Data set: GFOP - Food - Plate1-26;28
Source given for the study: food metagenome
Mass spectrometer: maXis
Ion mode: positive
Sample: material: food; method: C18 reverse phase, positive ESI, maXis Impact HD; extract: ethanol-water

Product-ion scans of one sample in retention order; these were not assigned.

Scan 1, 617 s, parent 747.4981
747.496   695
745.484   619
622.490   208
621.485   447
603.534   120
599.502   229
576.505   92
575.503   190
573.490   156
552.509   108
551.508   194
467.250   134
195.002   999
148.996   812

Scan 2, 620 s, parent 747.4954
747.495   607
745.481   474
623.498   108
622.489   211
621.485   385
603.541   98
599.504   126
575.504   176
574.495   98
573.484   143
551.504   198
467.250   112
195.001   999
148.996   530

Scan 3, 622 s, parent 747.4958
747.497   545
745.477   573
623.495   135
622.492   138
621.489   287
601.517   88
599.507   114
576.501   94
575.500   225
573.489   226
551.504   164
467.251   105
195.002   999
148.995   510

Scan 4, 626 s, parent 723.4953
723.495   775
721.482   43
601.516   61
600.510   63
599.502   217
598.489   245
597.486   551
577.509   45
576.506   158
575.503   373
551.506   94
467.250   116
167.005   50
148.996   999

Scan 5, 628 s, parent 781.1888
781.187   999
599.504   95
373.099   89
360.026   134
359.025   101
357.069   209
356.073   149
355.067   291
301.056   95
300.064   137
299.060   163
285.010   117
223.063   127
184.071   529

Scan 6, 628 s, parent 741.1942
551.499   136
415.035   184
359.027   492
355.069   263
344.976   252
341.019   194
300.059   195
299.060   999
281.051   162
239.095   165
225.040   160
195.000   419
167.054   238
149.044   380

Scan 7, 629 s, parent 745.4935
621.486   332
601.512   227
599.502   296
575.502   137
574.488   159
573.484   235
551.503   232
467.257   222
359.028   147
300.061   140
299.061   207
195.001   999
149.043   192
148.996   725

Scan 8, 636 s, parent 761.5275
761.520   324
758.573   54
577.508   91
576.505   396
575.502   999
573.490   38
497.305   48
337.270   64
313.274   50
263.237   36
239.232   44
185.075   39
184.072   492

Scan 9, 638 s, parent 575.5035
575.505   999
573.490   113
263.238   95
239.233   93
161.131   69
147.115   48
137.134   54
123.116   103
121.101   82
109.102   128
97.101   52
95.085   170

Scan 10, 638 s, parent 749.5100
749.514   668
747.491   564
746.481   637
624.500   143
623.502   354
622.486   93
621.484   243
602.508   100
601.525   113
599.504   125
468.250   88
467.253   120
194.999   152
148.996   999

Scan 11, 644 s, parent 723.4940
723.495   755
615.500   39
601.519   69
599.497   76
598.489   253
597.486   643
577.512   41
576.508   134
575.505   292
467.253   108
443.252   63
239.235   34
167.007   55
148.996   999

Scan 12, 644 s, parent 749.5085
749.512   579
747.490   321
746.481   355
624.505   138
623.499   414
622.495   128
621.485   180
601.518   211
599.505   95
575.502   99
468.263   96
467.254   153
195.002   131
148.996   999

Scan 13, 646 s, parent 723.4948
723.494   859
615.495   37
601.520   88
599.500   97
598.488   283
597.486   708
577.510   56
576.509   137
575.504   345
468.258   35
467.252   115
443.251   52
167.006   48
148.996   999

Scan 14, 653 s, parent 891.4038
888.762   32
745.474   73
725.500   139
724.495   395
723.495   999
598.488   219
597.483   376
576.505   60
575.505   148
467.257   52
443.251   34
148.995   435

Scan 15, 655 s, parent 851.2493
445.118   107
430.087   115
429.090   183
372.100   144
371.100   418
359.027   298
357.068   223
356.068   282
355.069   999
300.064   99
299.060   410
285.009   176
281.051   136
223.060   246

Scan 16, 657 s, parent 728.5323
726.502   201
725.503   522
603.527   117
602.522   326
601.520   999
600.499   182
599.496   458
598.491   99
577.506   179
576.505   77
339.287   71
265.249   68
183.041   112
148.996   371

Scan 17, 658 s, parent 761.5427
577.516   58
576.506   423
575.504   999
313.273   37
263.234   36
239.234   60
184.074   117
183.038   45
95.085   31

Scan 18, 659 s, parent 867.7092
867.709   999
639.500   71
587.468   38
575.506   34
547.467   29
322.249   32
321.237   106
263.240   32

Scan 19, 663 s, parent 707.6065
707.607   999
705.586   25
578.507   12
577.514   7

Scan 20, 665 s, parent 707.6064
707.605   999
705.591   149
578.514   55
577.516   24

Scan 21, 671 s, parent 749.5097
749.511   601
747.490   273
746.479   450
745.471   63
624.503   242
623.501   560
621.484   123
602.519   92
601.517   241
599.501   65
467.254   82
195.003   46
150.000   45
148.996   999

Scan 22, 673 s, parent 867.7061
867.706   999
640.500   43
639.496   70
587.467   43
547.470   22
322.246   25
321.240   87

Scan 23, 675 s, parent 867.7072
867.706   999
640.506   41
639.491   81
587.470   33
569.455   42
547.470   22
519.443   25
321.237   84
166.096   24

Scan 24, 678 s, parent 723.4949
723.495   799
601.518   73
599.494   68
598.488   260
597.486   549
577.508   39
576.507   130
575.504   350
467.253   100
443.253   37
263.234   30
167.007   44
148.996   999

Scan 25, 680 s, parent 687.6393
687.639   999
685.631   41
685.435   394

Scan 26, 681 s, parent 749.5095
749.511   711
747.488   313
746.481   515
745.478   101
625.502   58
624.506   229
623.501   595
622.489   97
621.489   130
602.523   103
601.521   279
469.262   62
467.249   114
148.996   999

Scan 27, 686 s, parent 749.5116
749.510   759
747.488   307
746.481   704
745.484   100
624.503   276
623.502   704
621.479   151
602.526   100
601.521   343
599.503   73
469.265   116
468.255   90
467.252   114
148.996   999

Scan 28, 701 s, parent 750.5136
750.514   293
748.490   85
747.484   190
624.508   168
623.503   486
622.488   48
621.481   95
602.521   97
601.520   287
469.260   44
468.256   39
467.252   112
167.005   45
148.996   999

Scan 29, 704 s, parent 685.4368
685.436   999

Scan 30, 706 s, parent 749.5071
749.510   707
747.485   264
746.479   790
745.479   135
686.438   84
685.433   117
624.505   289
623.504   520
602.522   129
601.521   245
468.260   118
467.256   136
148.996   999
87.054   96

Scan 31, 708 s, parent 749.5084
749.510   897
747.488   310
746.480   824
745.473   112
685.430   130
624.501   243
623.501   589
621.485   147
607.392   107
602.520   110
601.517   260
467.253   145
148.996   999
87.056   121

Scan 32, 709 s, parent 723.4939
723.495   638
687.446   42
686.440   343
685.436   999
598.489   195
597.485   459
576.507   96
575.503   298
551.330   64
495.263   57
467.254   94
443.252   55
239.234   46
148.996   824

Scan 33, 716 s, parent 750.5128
750.511   277
748.494   77
747.485   373
625.508   91
624.502   240
623.500   545
621.487   112
602.520   115
601.519   305
599.510   48
469.266   83
467.255   103
149.999   48
148.996   999

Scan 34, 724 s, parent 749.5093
749.512   600
747.484   333
746.482   658
745.479   61
625.511   60
624.501   142
623.502   403
621.485   65
615.508   58
602.520   110
601.520   220
489.236   64
467.255   119
148.996   999

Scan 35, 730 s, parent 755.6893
755.688   999
337.169   47

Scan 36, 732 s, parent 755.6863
755.690   999
339.165   12
337.168   52

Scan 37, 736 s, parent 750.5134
750.517   307
748.493   94
747.484   245
641.512   77
625.512   52
624.502   234
623.504   431
621.492   68
602.524   183
601.520   304
599.504   62
467.252   92
148.996   999
95.086   49

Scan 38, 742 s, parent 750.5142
750.510   259
748.489   154
747.484   294
746.479   108
641.523   60
624.510   290
623.501   652
621.478   72
602.527   116
601.519   339
469.267   100
467.258   79
167.006   72
148.996   999

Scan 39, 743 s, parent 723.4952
723.495   675
685.436   67
615.495   35
599.492   57
598.488   243
597.485   493
576.503   113
575.504   308
467.251   114
461.266   47
443.256   50
263.236   48
167.008   38
148.996   999

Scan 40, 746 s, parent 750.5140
750.517   381
748.500   132
747.480   309
624.504   198
623.502   725
621.488   87
602.521   130
601.519   269
599.506   55
469.266   92
467.253   137
265.250   65
150.000   61
148.996   999

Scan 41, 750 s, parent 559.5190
559.518   999

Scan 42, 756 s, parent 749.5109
749.510   779
747.491   300
746.477   753
745.471   105
625.498   60
624.503   244
623.499   580
617.512   90
602.516   98
601.519   267
489.231   107
467.257   115
170.975   63
148.996   999

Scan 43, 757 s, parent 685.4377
685.439   999
682.592   55
618.518   113
617.510   227

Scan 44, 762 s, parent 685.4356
685.437   999
405.330   85

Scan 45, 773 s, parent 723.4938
723.494   808
685.437   144
615.494   37
599.500   44
598.489   253
597.487   574
577.508   38
576.507   163
575.503   315
468.252   45
467.253   150
443.253   40
167.007   57
148.996   999

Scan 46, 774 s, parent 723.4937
723.495   751
685.438   102
599.493   65
598.489   219
597.486   596
576.510   108
575.505   335
468.257   43
467.254   124
443.256   43
239.236   41
167.005   60
149.999   42
148.996   999
